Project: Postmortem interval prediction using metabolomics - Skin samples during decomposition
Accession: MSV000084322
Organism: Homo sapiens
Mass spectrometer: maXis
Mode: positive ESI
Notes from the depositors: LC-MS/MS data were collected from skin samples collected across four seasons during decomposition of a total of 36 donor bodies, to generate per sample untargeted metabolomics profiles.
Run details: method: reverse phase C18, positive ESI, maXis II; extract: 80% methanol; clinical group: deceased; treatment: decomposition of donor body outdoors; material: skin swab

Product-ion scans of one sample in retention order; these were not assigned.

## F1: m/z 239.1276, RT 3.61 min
78.0384;11.5%
81.0614;23.8%
95.0903;26.9%
99.0738;17.8%
105.0363;39.9%
106.0394;18.2%
109.0630;11.9%
117.0638;14.0%
123.1033;4.2%
123.1191;14.7%
133.0941;22.7%
137.1505;14.0%
140.1511;12.6%
163.0398;19.9%
163.0773;100.0%
164.0770;25.2%
165.0894;25.5%
175.0900;17.8%
181.1177;16.4%
181.9708;8.7%
197.0703;23.1%
205.1573;14.0%
220.0364;15.4%
220.1326;19.2%
221.1256;11.5%
233.9886;4.2%
234.0435;11.2%
239.1245;57.0%

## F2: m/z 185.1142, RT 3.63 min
87.0399;12.3%
87.0843;11.1%
99.0694;9.1%
109.1021;8.1%
121.0930;10.4%
124.0767;6.7%
124.0870;9.3%
125.0969;4.6%
127.0788;7.9%
139.1140;6.1%
155.1078;8.8%
161.1026;8.1%
162.9278;11.8%
163.1074;10.2%
167.1040;10.9%
168.1391;9.1%
169.0856;6.5%
180.0113;8.4%
181.1164;6.0%
185.1161;100.0%

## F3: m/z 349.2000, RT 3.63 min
85.1036;11.4%
97.0317;6.8%
133.0811;8.5%
157.0935;6.2%
163.0571;7.0%
165.0726;7.0%
173.1126;8.3%
175.1017;6.4%
179.0654;6.8%
183.1064;7.0%
194.0824;6.4%
205.1568;8.1%
207.1358;8.2%
211.1071;6.0%
230.1028;6.4%
235.0813;7.0%
245.1212;21.5%
251.1455;6.7%
253.1007;6.3%
253.1703;5.6%
253.1906;7.1%
256.9457;7.0%
258.1618;6.4%
287.0867;6.3%
287.2087;6.3%
291.1476;5.6%
313.1459;5.6%
314.1541;7.5%
315.1707;6.3%
319.1622;6.8%
329.1906;6.0%
333.1962;5.7%
333.2746;6.4%
347.1459;10.2%
347.1873;9.6%
349.1965;100.0%

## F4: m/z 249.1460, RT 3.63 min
101.0896;5.3%
185.0366;2.4%
194.0879;5.8%
195.1835;8.3%
199.0762;6.8%
224.0999;6.2%
231.0947;5.6%
232.1242;3.9%
233.0603;6.7%
249.1454;100.0%

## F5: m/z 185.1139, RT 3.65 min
97.1033;6.0%
105.0267;5.8%
121.0666;3.7%
144.9979;3.5%
163.1134;18.3%
167.1169;5.5%
168.0954;5.2%
180.0115;3.1%
181.0147;5.1%
181.1082;4.4%
185.1158;100.0%

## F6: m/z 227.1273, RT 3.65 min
105.0378;69.0%
107.0812;37.4%
107.1440;13.6%
109.0923;35.5%
119.0738;43.2%
128.0715;41.9%
134.9915;16.8%
136.1241;37.4%
149.0582;89.7%
151.0801;41.3%
151.1128;43.2%
163.1141;12.9%
165.0843;28.4%
166.0993;41.3%
171.0444;45.2%
181.1153;41.3%
186.0878;64.5%
191.1163;31.0%
209.1247;43.9%
209.1527;68.4%
211.0933;100.0%
211.2045;12.3%
223.0542;21.3%

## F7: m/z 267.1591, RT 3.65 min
95.0795;61.2%
163.8060;14.1%
195.0989;80.0%
197.1118;75.3%
207.0881;70.6%
209.0656;44.7%
209.1052;97.7%
218.0843;65.9%
221.1183;45.9%
223.1457;100.0%
233.1465;34.1%
248.2378;60.0%
249.0992;41.2%
249.1378;47.0%
249.1538;70.6%
251.1555;57.7%
260.1312;70.6%

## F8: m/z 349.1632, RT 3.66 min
99.0430;11.4%
121.0838;11.6%
125.1040;16.7%
137.1296;8.4%
195.1185;11.0%
198.9861;10.1%
205.1287;9.4%
206.0995;12.1%
209.0794;8.0%
214.1009;7.8%
226.1574;8.5%
229.1550;9.6%
233.1602;8.4%
234.1240;9.8%
247.0827;8.0%
247.1164;8.2%
251.1171;8.9%
257.2015;10.3%
259.1577;9.3%
277.1314;12.5%
291.1209;10.3%
291.1555;10.7%
295.1659;8.4%
302.1421;8.5%
305.1260;8.5%
305.1619;9.3%
311.2271;7.8%
317.1118;8.2%
331.1175;8.7%
331.1881;13.5%
333.1961;13.9%
341.1978;9.6%
347.0950;8.9%
347.1248;8.0%
347.2001;10.5%
349.1598;100.0%

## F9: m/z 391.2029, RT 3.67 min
105.0374;4.6%
147.0605;4.8%
149.0106;8.8%
149.0893;4.7%
169.0788;5.6%
175.0932;7.4%
183.0498;5.1%
193.1195;4.9%
199.0968;4.7%
200.0655;5.8%
203.0867;5.6%
205.0396;4.4%
217.1392;4.8%
233.0798;9.9%
234.0915;5.7%
241.0564;4.8%
251.1261;5.5%
252.0988;4.8%
259.1343;4.8%
280.1680;4.5%
285.0630;5.7%
297.2270;5.5%
305.1459;6.4%
313.1610;5.3%
321.2139;5.3%
325.2195;4.6%
348.9767;5.3%
349.2054;4.3%
371.1430;9.1%
373.1611;8.7%
373.2059;9.3%
375.1821;5.1%
389.1806;10.6%
389.2491;100.0%
389.3780;4.4%
391.2072;70.9%

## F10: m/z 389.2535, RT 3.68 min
125.0628;2.4%
162.0578;2.6%
165.0931;2.0%
168.0691;4.0%
187.0604;3.2%
189.0471;2.7%
191.0725;4.1%
195.0629;2.6%
199.0558;2.0%
202.0810;2.4%
207.0343;2.2%
221.1247;3.3%
227.1329;3.1%
229.1057;2.9%
239.1062;2.5%
245.1267;4.6%
249.0990;2.0%
263.0874;2.2%
265.1454;3.1%
267.1517;2.2%
281.1156;2.8%
291.0963;2.2%
297.1191;2.3%
300.0848;2.5%
318.0839;3.9%
348.1632;2.6%
353.1602;2.1%
357.1358;4.7%
363.0502;2.7%
370.1463;3.6%
370.1974;2.2%
371.1449;3.0%
373.1794;3.2%
387.0855;2.9%
387.2747;3.9%
389.2485;100.0%

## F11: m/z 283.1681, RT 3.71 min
91.0575;10.8%
105.0407;16.1%
107.0280;14.5%
107.0498;100.0%
108.0556;18.1%
133.0581;10.8%
134.0718;15.2%
134.9664;13.0%
138.1147;11.0%
147.0459;26.4%
147.0842;10.8%
155.1148;13.2%
158.1062;11.7%
158.1303;13.4%
161.1133;10.8%
163.0800;14.5%
165.1511;17.2%
171.1177;16.3%
171.1426;13.4%
185.1232;11.0%
189.1221;55.1%
190.1320;16.1%
195.1068;12.1%
197.0224;11.9%
209.0979;10.6%
215.0317;13.2%
245.0882;11.7%
246.1091;14.3%
247.1297;11.9%
247.2391;23.8%
249.0804;16.3%
255.0434;11.9%
259.0927;16.1%
263.1538;14.8%
265.1491;17.8%
265.2505;28.2%

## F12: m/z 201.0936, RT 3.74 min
99.0776;45.4%
111.0360;38.9%
128.0669;57.4%
155.1062;32.4%
160.9894;50.0%
164.1550;51.9%
183.1549;50.0%
191.0896;100.0%

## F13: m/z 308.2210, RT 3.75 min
125.0953;7.5%
133.0798;17.3%
135.0752;7.5%
159.0423;17.5%
163.1011;13.1%
170.0338;13.1%
176.0914;15.6%
179.0879;13.5%
187.1507;13.5%
189.1249;10.0%
195.0436;11.0%
204.0226;11.7%
209.0920;8.6%
209.1195;8.2%
209.1523;8.9%
211.1693;10.3%
227.1538;16.1%
241.0095;13.3%
245.8206;10.3%
246.9702;8.4%
249.1548;8.6%
252.0713;10.0%
256.0529;15.0%
272.1936;7.0%
277.0769;7.7%
277.2178;14.3%
279.0915;9.1%
287.0535;8.9%
290.2078;22.2%
291.1555;9.1%
291.1969;32.0%
292.1996;10.5%
302.8188;8.9%
306.0899;18.2%
306.1730;11.5%
308.2183;100.0%

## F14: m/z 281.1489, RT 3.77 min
81.0675;25.4%
95.0483;16.8%
95.0895;28.9%
105.0354;61.4%
117.0558;27.4%
137.1076;40.1%
139.1464;19.3%
155.1103;25.9%
159.0533;28.4%
171.0503;24.4%
179.0255;27.9%
183.0802;19.3%
195.0960;19.3%
197.0563;31.5%
199.0703;36.1%
205.1155;31.0%
206.0707;18.3%
207.0694;23.9%
208.0744;17.3%
211.0652;100.0%
212.0679;25.9%
221.2390;32.0%
224.1851;26.9%
225.0843;54.3%
227.1847;23.9%
234.9419;18.8%
235.1265;31.5%
239.1099;40.1%
241.1472;20.3%
245.0737;19.3%
247.1322;21.8%
251.0275;21.3%
262.1911;22.8%
262.9872;26.4%
263.1770;23.9%
279.1625;26.9%

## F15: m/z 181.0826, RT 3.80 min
81.0709;33.1%
88.9322;27.2%
95.0550;11.9%
105.0305;30.5%
107.1444;8.6%
121.0564;35.1%
135.0735;100.0%
159.9684;35.8%
163.0605;26.5%
163.0792;42.4%
163.1311;54.3%
164.1401;32.5%

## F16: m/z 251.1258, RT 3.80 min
85.0587;2.0%
93.0540;2.3%
98.0817;1.5%
100.1169;1.5%
125.1020;9.2%
126.0122;1.8%
128.0104;1.4%
128.0245;1.9%
139.1111;1.9%
142.1275;3.4%
151.0631;1.9%
153.0232;18.7%
167.1304;2.4%
170.0081;8.1%
170.0483;100.0%
171.0533;3.1%
172.0317;2.1%
175.1165;2.3%
177.0110;1.7%
177.0801;3.1%
177.1023;12.2%
178.0143;5.0%
184.1210;3.6%
184.1542;11.3%
185.1187;1.4%
191.1044;2.7%
195.0334;4.4%
195.0614;2.9%
201.1843;2.1%
209.1548;2.1%
210.0997;2.1%
228.0675;1.9%
233.2265;1.3%
249.0960;1.5%
251.1242;34.1%

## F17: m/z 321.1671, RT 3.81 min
81.0337;34.2%
92.0613;39.3%
109.0613;12.8%
120.0219;30.1%
125.0839;33.2%
145.0480;27.6%
147.0792;34.2%
165.1341;21.4%
203.0669;57.6%
203.1215;24.0%
229.1247;20.4%
245.0780;36.7%
247.1925;20.4%
247.2023;26.0%
261.1019;25.5%
261.7189;8.7%
263.0612;16.3%
280.1486;18.9%
283.1238;17.3%
287.1571;25.5%
293.1723;25.0%
301.1417;23.5%
305.1737;24.0%
305.2088;24.5%
311.0831;28.6%
318.2760;26.5%
319.0387;19.9%
319.1567;100.0%
319.2408;60.7%
319.2834;22.5%

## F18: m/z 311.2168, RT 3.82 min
99.0461;18.3%
99.0833;25.9%
123.0650;20.7%
127.1140;11.4%
135.1107;16.9%
147.0842;9.8%
149.0228;11.7%
149.0665;30.2%
165.0853;12.3%
169.1098;13.6%
173.1311;19.1%
176.1440;17.2%
177.1310;30.8%
179.0518;11.2%
181.0776;30.8%
189.1293;31.1%
193.1251;13.1%
193.1509;15.0%
197.1285;12.3%
209.1125;16.3%
211.1694;61.3%
212.1771;28.9%
225.1702;13.9%
235.1496;15.5%
237.0373;13.4%
239.1788;14.7%
275.1594;25.1%
275.2285;18.0%
291.1704;11.7%
293.1482;16.3%
293.2122;100.0%
294.2126;13.4%
295.1846;42.8%
309.1455;14.2%
309.1935;32.4%
309.2453;10.9%

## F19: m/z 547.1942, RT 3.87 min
91.0564;1.1%
92.0557;1.2%
174.0634;1.1%
233.0769;16.1%
234.0847;1.9%
307.1429;1.0%
335.1751;3.3%
337.0136;3.0%
337.1044;100.0%
338.1078;22.6%
338.1701;1.1%
339.1126;3.4%
340.1108;1.9%
445.1156;1.2%

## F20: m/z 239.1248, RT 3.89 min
85.1023;10.1%
105.0283;22.9%
106.0355;1.5%
117.0853;5.7%
123.1156;6.9%
151.0821;7.0%
163.0268;10.7%
163.0492;5.0%
163.0783;44.3%
164.0747;10.5%
167.1034;7.0%
168.1371;5.7%
211.0689;3.9%
221.1663;9.0%
237.1190;5.0%
237.1760;9.1%
239.1209;100.0%

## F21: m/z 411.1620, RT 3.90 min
93.0679;3.3%
95.0473;3.9%
107.0888;3.6%
109.0991;3.8%
149.0941;9.4%
150.0877;3.8%
163.0685;3.2%
163.1119;3.9%
165.0284;3.6%
174.1314;3.1%
185.1155;3.3%
189.1320;3.8%
194.0685;3.3%
203.1269;3.7%
209.1201;3.3%
235.1579;3.2%
239.1057;3.3%
249.1471;4.6%
256.1022;2.9%
277.1300;2.9%
291.0092;4.1%
291.1217;8.9%
295.1580;3.0%
349.1858;3.5%
351.0919;9.2%
351.1390;19.4%
352.0785;2.8%
352.1403;4.9%
375.0902;2.9%
393.2746;2.8%
409.1676;3.8%
409.1944;5.4%
409.2285;4.0%
409.2458;4.5%
409.2786;3.7%
411.1607;100.0%

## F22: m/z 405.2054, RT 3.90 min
132.0846;38.3%
143.0674;72.2%
149.0996;72.2%
163.0730;53.7%
179.1002;39.5%
185.0857;32.7%
189.0871;33.3%
189.1122;37.6%
215.0075;29.6%
217.0862;30.9%
217.1143;62.3%
227.1259;79.0%
233.0940;48.8%
234.0703;58.0%
243.1203;32.7%
245.1439;100.0%
247.1025;39.5%
261.9922;37.0%
269.1122;36.4%
269.1446;92.6%
273.1081;37.6%
289.1384;41.4%
289.1862;48.1%
337.0971;64.2%
343.1622;38.3%
343.1960;36.4%
371.1906;31.5%
373.2654;30.2%
377.1843;32.1%
386.2291;32.1%
387.1500;85.8%
387.2045;91.9%
388.1888;42.6%
388.2148;53.1%
403.2093;47.5%
403.2840;48.1%

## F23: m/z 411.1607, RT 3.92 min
105.0734;3.4%
125.0508;3.0%
137.0915;3.1%
149.1017;4.2%
158.0787;3.3%
163.0782;4.6%
170.0448;4.5%
171.1265;3.7%
178.0544;3.2%
193.1143;3.9%
199.1463;2.9%
209.1239;3.9%
210.1187;3.9%
229.0468;3.3%
231.0808;3.6%
236.0672;2.9%
263.0948;3.1%
265.1460;3.0%
267.1193;4.0%
291.1275;8.9%
311.2196;3.5%
319.1276;3.8%
333.1205;2.9%
351.0941;3.2%
351.1365;16.5%
352.1324;3.8%
365.2478;3.2%
376.1805;3.0%
391.2290;3.3%
393.0977;4.5%
393.2767;2.9%
409.0353;4.3%
409.1911;8.1%
409.2226;11.6%
409.2638;9.7%
411.1613;100.0%

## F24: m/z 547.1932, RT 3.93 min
131.9740;2.1%
141.0926;2.2%
161.0569;2.6%
163.0740;3.7%
189.0999;2.7%
197.1072;2.3%
230.1873;2.0%
233.0215;1.9%
233.0785;9.5%
234.0800;4.6%
239.1316;2.1%
253.0727;2.1%
253.1038;1.9%
261.1048;13.2%
262.1136;2.6%
264.1378;2.5%
307.1193;4.6%
307.1435;4.7%
308.1544;4.9%
309.1181;2.9%
321.2059;2.9%
336.1933;2.9%
336.9995;2.8%
337.1017;100.0%
338.0023;2.5%
338.1072;25.0%
339.1216;2.5%
355.1094;2.3%
357.0020;2.6%
391.2014;2.2%
399.2002;2.6%
407.0651;2.1%
465.1724;2.1%
468.2031;2.5%
508.2274;2.8%
545.2171;3.2%

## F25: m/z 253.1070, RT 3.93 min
98.0957;5.4%
125.0637;5.5%
125.1066;12.4%
126.0030;4.9%
128.0125;5.3%
149.0623;5.0%
155.0162;4.9%
159.1555;8.1%
167.1257;3.7%
169.9917;6.4%
170.0487;100.0%
171.0496;20.7%
171.9976;5.1%
172.0430;16.3%
184.1445;12.7%
184.1610;11.4%
185.1388;6.7%
185.1647;5.3%
195.0377;1.6%
197.0104;6.4%
201.1811;11.7%
209.1393;8.3%
219.2305;5.5%
235.1748;11.1%
237.0778;8.1%
251.0808;4.2%
253.1036;19.8%

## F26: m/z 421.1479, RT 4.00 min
99.0394;5.7%
105.0239;5.7%
107.0850;6.4%
119.0840;4.8%
127.1058;4.3%
149.0617;5.0%
167.0335;7.9%
179.0037;4.6%
189.1268;5.1%
191.0548;12.9%
192.0719;5.9%
209.1200;6.0%
211.1012;5.0%
218.1285;5.7%
223.1566;6.1%
225.0670;6.2%
233.0680;5.8%
234.0768;5.0%
234.9951;4.9%
243.0862;5.4%
251.0649;7.0%
253.0089;5.2%
261.1134;20.3%
263.1245;6.3%
270.1462;6.9%
271.0914;5.2%
293.1184;4.5%
298.1005;4.5%
305.0998;5.6%
320.1994;4.4%
337.0877;5.1%
367.1985;4.5%
383.1867;8.0%
402.2291;5.1%
419.2365;26.3%
421.1487;100.0%

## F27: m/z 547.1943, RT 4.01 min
177.1123;12.2%
179.0124;8.9%
189.1113;9.4%
196.1250;10.4%
232.1369;8.5%
233.0782;26.0%
241.1420;12.7%
251.0836;18.4%
261.0587;9.2%
261.1068;80.7%
262.1033;14.4%
263.1031;11.1%
273.1214;12.3%
282.0528;15.1%
295.0193;11.5%
301.0689;8.3%
305.1289;13.4%
307.0787;8.0%
307.1540;17.7%
309.0331;9.4%
309.1658;25.0%
309.1958;20.1%
310.1385;9.4%
311.2163;9.0%
312.1579;8.2%
337.1032;100.0%
338.0998;26.4%
379.1549;8.7%
379.2427;12.0%
393.0721;9.4%
415.1496;10.1%
515.2084;12.2%
529.2007;10.2%
544.3749;17.5%
545.2319;10.6%
545.2947;10.8%

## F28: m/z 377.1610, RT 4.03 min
105.0330;31.8%
137.0587;3.5%
139.0793;3.4%
160.9894;19.9%
163.0767;11.3%
173.0476;5.4%
178.9841;5.3%
179.0029;6.2%
191.0553;7.6%
192.9883;3.5%
197.0127;16.7%
198.1034;3.5%
203.1272;3.5%
209.0707;4.4%
209.0867;4.8%
215.0085;13.7%
215.1320;4.8%
217.9696;3.6%
219.0123;4.9%
237.0310;3.8%
249.1010;10.6%
250.1055;4.2%
258.0588;5.8%
258.0984;100.0%
259.1074;7.0%
260.0901;5.0%
261.1582;3.2%
267.1103;5.8%
277.0767;4.8%
279.1219;6.0%
295.0840;25.7%
296.0889;7.6%
313.0973;29.0%
314.0964;10.1%
315.0889;3.3%
357.2107;4.9%

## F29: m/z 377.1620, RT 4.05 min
100.0313;31.9%
105.0238;34.3%
137.0680;24.5%
160.9765;60.8%
163.0792;21.6%
167.1010;25.0%
173.0474;44.1%
183.0007;24.5%
189.0291;40.7%
191.0601;45.6%
193.0920;34.3%
197.0160;38.7%
198.0132;20.6%
209.0496;24.0%
211.0877;25.0%
215.0265;27.5%
232.0655;31.9%
234.1383;24.0%
249.0983;25.5%
251.0822;33.4%
257.0789;22.1%
258.0570;20.1%
258.1046;100.0%
267.1166;25.5%
276.0572;19.1%
277.0789;39.2%
294.0745;26.5%
295.0815;61.3%
295.1443;20.1%
313.0869;74.5%
352.1528;33.4%
359.2684;22.1%
361.1966;27.0%
375.1659;33.8%
375.2143;30.4%
377.1589;61.8%

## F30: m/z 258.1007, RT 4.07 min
105.0325;19.8%
106.0354;13.2%
117.0954;13.9%
118.0902;18.7%
123.0466;13.0%
160.9921;15.9%
163.0739;100.0%
164.0751;73.3%
165.0507;8.9%
165.0882;5.9%
173.0531;11.8%
178.1519;8.7%
178.9631;8.9%
179.0200;13.0%
179.1281;5.9%
191.0456;10.9%
196.9891;21.4%
197.0175;26.9%
197.0855;18.2%
198.0148;10.2%
212.1951;11.4%
215.0211;40.3%
222.1167;13.4%
224.0960;10.7%
239.1255;16.4%
239.1657;13.0%
240.1301;70.8%
241.1320;8.2%
243.0317;12.8%
255.0313;10.5%
258.1046;47.8%

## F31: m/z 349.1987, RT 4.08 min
99.0795;5.8%
101.0574;7.1%
107.0814;3.1%
111.0645;6.9%
123.0856;6.5%
152.8751;4.8%
163.0786;6.0%
165.0448;5.5%
169.0699;4.4%
179.0352;3.7%
182.0138;4.7%
182.1196;5.8%
197.1486;3.2%
205.1608;3.7%
244.0744;4.4%
245.0600;3.6%
251.1070;3.1%
276.2141;7.8%
286.1287;3.5%
286.9952;5.0%
287.0876;5.6%
287.1592;4.5%
295.2216;4.1%
297.1305;8.7%
305.0762;11.8%
315.1589;3.4%
331.1967;4.4%
332.1995;3.1%
333.1792;9.1%
333.2250;4.1%
345.0432;2.2%
347.1606;4.2%
347.3233;1.8%
349.1954;100.0%

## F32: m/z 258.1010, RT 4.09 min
81.8885;6.7%
105.0338;34.7%
106.0378;15.5%
107.0431;6.7%
117.0900;14.0%
127.1171;5.1%
154.0852;6.5%
157.0513;7.1%
160.9911;35.4%
163.0751;77.8%
164.0446;8.6%
164.0799;35.6%
165.0797;5.3%
178.9871;26.4%
189.0415;12.5%
191.0603;14.8%
197.0099;55.9%
197.0850;6.6%
198.0199;6.7%
199.0107;5.0%
203.0994;5.7%
206.0757;7.1%
209.0690;10.4%
211.2279;5.9%
213.0870;5.6%
215.0227;100.0%
231.0796;9.4%
239.0927;7.4%
239.1296;30.0%
239.1653;6.3%
240.1293;44.6%
241.1430;6.2%
254.9962;6.5%

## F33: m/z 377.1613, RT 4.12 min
105.0293;2.7%
109.0715;1.9%
124.0354;2.9%
145.0685;2.0%
155.0394;2.0%
160.9535;1.9%
160.9914;10.4%
163.0707;2.0%
179.0028;11.2%
189.1129;2.2%
197.0080;9.7%
197.0823;3.2%
198.0158;2.8%
199.0200;1.9%
206.0888;2.0%
209.1127;2.0%
215.0177;8.3%
216.0292;1.8%
255.0461;2.6%
258.1003;100.0%
259.0979;6.8%
260.0785;1.9%
277.0738;9.6%
279.1180;4.4%
280.1134;2.0%
289.1320;3.3%
295.0802;15.3%
296.0876;4.7%
307.1304;2.0%
311.0916;1.9%
313.0928;7.2%
314.1038;4.5%
343.2202;3.4%
359.2241;3.1%
375.1783;2.2%
375.2154;2.9%

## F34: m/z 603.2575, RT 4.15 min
125.1004;1.3%
175.1106;1.3%
183.0776;1.0%
233.1438;1.2%
243.0941;1.7%
259.0907;3.0%
261.1100;31.2%
262.1074;3.9%
263.1135;1.3%
264.2047;1.1%
279.1090;1.2%
283.1235;1.5%
335.1403;1.2%
337.1120;1.4%
361.1934;1.7%
362.1673;1.0%
363.1841;1.8%
365.1333;100.0%
365.1906;2.3%
366.0457;1.8%
366.1411;24.4%
367.0939;1.9%
367.1218;4.1%
367.1483;4.1%
387.2169;1.3%
573.2570;1.0%

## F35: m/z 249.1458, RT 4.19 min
98.9781;8.1%
99.0423;6.6%
121.0604;6.3%
124.0746;9.5%
139.1083;8.9%
149.1038;7.9%
160.9865;2.9%
195.0582;3.3%
199.0622;1.4%
207.0513;6.2%
215.0163;8.3%
231.1241;4.2%
232.0889;5.2%
249.1444;100.0%

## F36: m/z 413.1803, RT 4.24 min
83.0462;10.3%
89.0592;26.6%
95.0546;18.1%
113.0618;9.1%
114.0670;12.0%
115.0433;11.0%
117.0679;23.1%
133.0515;14.3%
149.0595;100.0%
150.0621;25.5%
157.0863;9.3%
167.0721;8.7%
175.1137;25.0%
185.1095;11.0%
189.0921;10.2%
191.1096;11.0%
193.0799;31.1%
200.0492;13.3%
203.0922;25.6%
209.1127;9.0%
211.0946;16.6%
213.1160;12.6%
233.0604;11.6%
278.1222;9.3%
295.1243;11.6%
296.0790;8.7%
307.1194;47.3%
308.0525;11.0%
309.1512;10.7%
351.0863;8.8%
352.1530;9.3%
365.2296;10.7%
394.1917;12.0%
397.2265;12.5%
411.1813;13.8%
411.2334;18.6%

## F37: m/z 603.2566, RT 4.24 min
153.0681;2.2%
213.1122;4.4%
233.0756;2.1%
245.1407;2.0%
249.0473;2.6%
259.0518;2.3%
259.0908;4.4%
261.0121;2.0%
261.1063;32.7%
262.1125;13.0%
263.1648;2.9%
279.1616;2.0%
291.1501;2.0%
295.0780;2.5%
309.1320;3.0%
321.1801;2.1%
337.0852;4.5%
337.1107;4.4%
337.1608;2.1%
357.1648;2.0%
361.2064;2.1%
365.0280;2.0%
365.0806;12.7%
365.1325;100.0%
366.1387;29.2%
367.1410;5.0%
375.1456;2.0%
395.1143;2.6%
469.2669;2.0%
471.1213;2.0%
477.2831;2.9%
511.9427;2.0%
563.3080;2.0%
600.2232;2.9%
600.2764;2.3%
601.2477;3.1%

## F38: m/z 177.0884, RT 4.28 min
105.0356;7.3%
177.0881;100.0%

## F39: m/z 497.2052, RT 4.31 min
121.0539;2.0%
132.0465;2.6%
173.0882;2.5%
173.1178;1.9%
191.0951;1.9%
193.1215;2.2%
221.1347;2.0%
223.0562;3.0%
230.1595;1.9%
233.0769;3.2%
234.1341;2.1%
235.1250;2.5%
239.1180;2.4%
244.0206;3.0%
251.1587;2.9%
253.1404;2.4%
259.0897;18.2%
260.1056;3.4%
261.0654;11.2%
261.1102;100.0%
262.1184;7.2%
275.1216;2.5%
280.1629;2.5%
313.1743;2.1%
317.1409;4.3%
377.1546;2.4%
421.2084;2.1%
435.1691;3.4%
437.1744;7.2%
459.1108;2.0%
465.3254;2.2%
494.2867;2.0%
495.1805;3.3%
495.2112;2.2%
495.2444;3.5%
497.1978;46.3%

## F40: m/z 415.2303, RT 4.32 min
91.0470;6.6%
97.1049;11.4%
105.0715;7.1%
107.0820;6.7%
108.0657;6.1%
109.0662;7.4%
119.0917;7.4%
131.0701;7.7%
175.1126;32.0%
181.1317;7.3%
183.1499;8.3%
189.1113;11.8%
190.1167;9.5%
193.1170;10.9%
195.1067;11.6%
209.1285;8.5%
209.1527;9.3%
221.0849;6.5%
227.1265;52.1%
228.1389;7.2%
229.0864;7.6%
229.1408;6.2%
235.1245;16.7%
236.0698;7.0%
243.1221;6.5%
246.0855;6.8%
257.1410;6.6%
261.1092;65.8%
262.1048;20.4%
295.1601;8.8%
335.9132;7.9%
355.1472;8.2%
363.2150;7.3%
397.2065;15.0%
413.2776;6.7%
415.2276;100.0%
